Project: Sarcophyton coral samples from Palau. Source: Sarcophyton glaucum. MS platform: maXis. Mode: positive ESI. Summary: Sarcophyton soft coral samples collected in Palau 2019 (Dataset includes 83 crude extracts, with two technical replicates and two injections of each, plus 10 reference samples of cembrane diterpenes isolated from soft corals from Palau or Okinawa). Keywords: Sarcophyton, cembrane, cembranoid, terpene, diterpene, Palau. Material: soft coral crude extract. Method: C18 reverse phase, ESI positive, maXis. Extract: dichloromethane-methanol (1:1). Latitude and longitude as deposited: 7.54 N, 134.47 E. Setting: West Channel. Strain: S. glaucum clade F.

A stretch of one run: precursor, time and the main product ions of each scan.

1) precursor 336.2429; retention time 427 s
# | MZ | I(rel)
1 | 152.0821 | 32
2 | 195.0683 | 78
3 | 224.1105 | 999
4 | 225.1138 | 119
5 | 336.2427 | 547

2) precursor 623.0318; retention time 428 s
# | MZ | I(rel)
1 | 289.9315 | 53
2 | 291.9266 | 37
3 | 331.9441 | 84
4 | 333.9388 | 41
5 | 351.9502 | 68
6 | 353.9448 | 42
7 | 393.9633 | 199
8 | 413.9697 | 133
9 | 415.9662 | 114
10 | 455.9821 | 184
11 | 457.9796 | 45
12 | 475.9895 | 189
13 | 477.9851 | 322
14 | 540.0040 | 864
15 | 541.0048 | 95
16 | 558.0153 | 289
17 | 623.0325 | 999

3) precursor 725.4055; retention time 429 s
# | MZ | I(rel)
1 | 321.1725 | 34
2 | 337.1700 | 32
3 | 339.1822 | 53
4 | 367.1791 | 105
5 | 368.1783 | 44
6 | 381.1956 | 136
7 | 382.1934 | 30
8 | 411.2084 | 395
9 | 412.2119 | 79
10 | 413.2191 | 47
11 | 513.3298 | 29
12 | 665.3836 | 241
13 | 666.3844 | 87
14 | 667.3965 | 63
15 | 668.4037 | 35
16 | 681.3728 | 27
17 | 723.3906 | 46
18 | 725.4042 | 999

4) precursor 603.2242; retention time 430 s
# | MZ | I(rel)
1 | 483.2120 | 87
2 | 488.2172 | 56
3 | 497.1918 | 63
4 | 498.2025 | 503
5 | 499.2077 | 664
6 | 500.2131 | 269
7 | 516.2139 | 49
8 | 520.2076 | 56
9 | 525.1893 | 59
10 | 526.1974 | 98
11 | 527.2051 | 737
12 | 528.2085 | 271
13 | 529.1912 | 110
14 | 543.2006 | 94
15 | 544.2072 | 125
16 | 545.2084 | 62
17 | 548.2060 | 49
18 | 603.2234 | 999

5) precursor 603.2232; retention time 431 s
# | MZ | I(rel)
1 | 482.2053 | 50
2 | 483.2108 | 81
3 | 484.1852 | 46
4 | 497.1952 | 54
5 | 498.2007 | 557
6 | 499.2082 | 671
7 | 500.2114 | 250
8 | 501.2198 | 62
9 | 516.2111 | 70
10 | 520.2078 | 57
11 | 525.1890 | 57
12 | 526.1955 | 100
13 | 527.2050 | 661
14 | 528.2076 | 313
15 | 529.1901 | 117
16 | 543.1985 | 111
17 | 544.2040 | 141
18 | 603.2222 | 999

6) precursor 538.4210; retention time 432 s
# | MZ | I(rel)
1 | 86.0632 | 82
2 | 104.0762 | 999
3 | 105.0797 | 38
4 | 124.9722 | 224
5 | 184.0517 | 772
6 | 185.0531 | 33
7 | 538.4207 | 845

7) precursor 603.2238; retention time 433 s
# | MZ | I(rel)
1 | 482.2049 | 67
2 | 483.2170 | 79
3 | 498.2029 | 619
4 | 499.2074 | 678
5 | 500.2138 | 339
6 | 501.2176 | 122
7 | 516.2153 | 56
8 | 520.2098 | 67
9 | 525.1860 | 72
10 | 526.1949 | 144
11 | 527.2050 | 729
12 | 528.2092 | 386
13 | 529.2181 | 195
14 | 530.2142 | 86
15 | 543.2001 | 126
16 | 544.2101 | 173
17 | 545.2122 | 82
18 | 603.2240 | 999

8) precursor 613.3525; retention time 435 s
# | MZ | I(rel)
1 | 121.0735 | 358
2 | 143.0594 | 208
3 | 145.0767 | 274
4 | 157.0770 | 250
5 | 169.0797 | 189
6 | 171.0934 | 194
7 | 173.1104 | 261
8 | 181.0796 | 243
9 | 195.0977 | 186
10 | 209.1114 | 230
11 | 211.1295 | 451
12 | 223.1304 | 214
13 | 225.1449 | 329
14 | 263.1280 | 235
15 | 319.1938 | 406
16 | 553.3287 | 999
17 | 554.3324 | 391
18 | 611.4140 | 368

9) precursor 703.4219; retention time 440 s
# | MZ | I(rel)
1 | 151.0860 | 205
2 | 179.0855 | 999
3 | 203.1236 | 97
4 | 218.1479 | 193
5 | 311.1838 | 97
6 | 341.1963 | 117
7 | 389.2005 | 209
8 | 407.2216 | 113
9 | 447.2854 | 97
10 | 448.2854 | 96
11 | 607.3811 | 166
12 | 608.3784 | 198
13 | 625.3910 | 357
14 | 626.3929 | 241
15 | 643.3973 | 223
16 | 700.3939 | 661
17 | 701.4001 | 266
18 | 703.4187 | 384

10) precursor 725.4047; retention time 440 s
# | MZ | I(rel)
1 | 104.0790 | 57
2 | 184.0525 | 138
3 | 321.1699 | 127
4 | 337.1653 | 98
5 | 353.1975 | 94
6 | 367.1782 | 999
7 | 368.1794 | 198
8 | 381.1959 | 773
9 | 382.1993 | 238
10 | 397.1570 | 53
11 | 397.1912 | 72
12 | 411.2043 | 126
13 | 415.1540 | 55
14 | 421.2437 | 74
15 | 470.3257 | 56
16 | 665.3749 | 62
17 | 666.3845 | 60
18 | 725.4018 | 612

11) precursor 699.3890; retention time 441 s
# | MZ | I(rel)
1 | 163.0868 | 13
2 | 179.0855 | 14
3 | 339.1893 | 24
4 | 340.1882 | 10
5 | 341.2006 | 23
6 | 353.2002 | 44
7 | 367.1805 | 50
8 | 368.1829 | 29
9 | 369.2041 | 9
10 | 371.1760 | 19
11 | 381.1952 | 25
12 | 383.2080 | 16
13 | 385.2242 | 10
14 | 499.3587 | 14
15 | 637.3817 | 23
16 | 643.4029 | 14
17 | 697.4118 | 250
18 | 699.3900 | 999

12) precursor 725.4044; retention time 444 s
# | MZ | I(rel)
1 | 321.1693 | 12
2 | 337.1650 | 9
3 | 353.2003 | 31
4 | 367.1801 | 155
5 | 368.1817 | 31
6 | 381.1969 | 53
7 | 382.1994 | 13
8 | 397.1911 | 149
9 | 398.1971 | 24
10 | 411.2073 | 6
11 | 499.3613 | 11
12 | 665.3814 | 142
13 | 666.3848 | 77
14 | 667.3912 | 17
15 | 725.4051 | 999
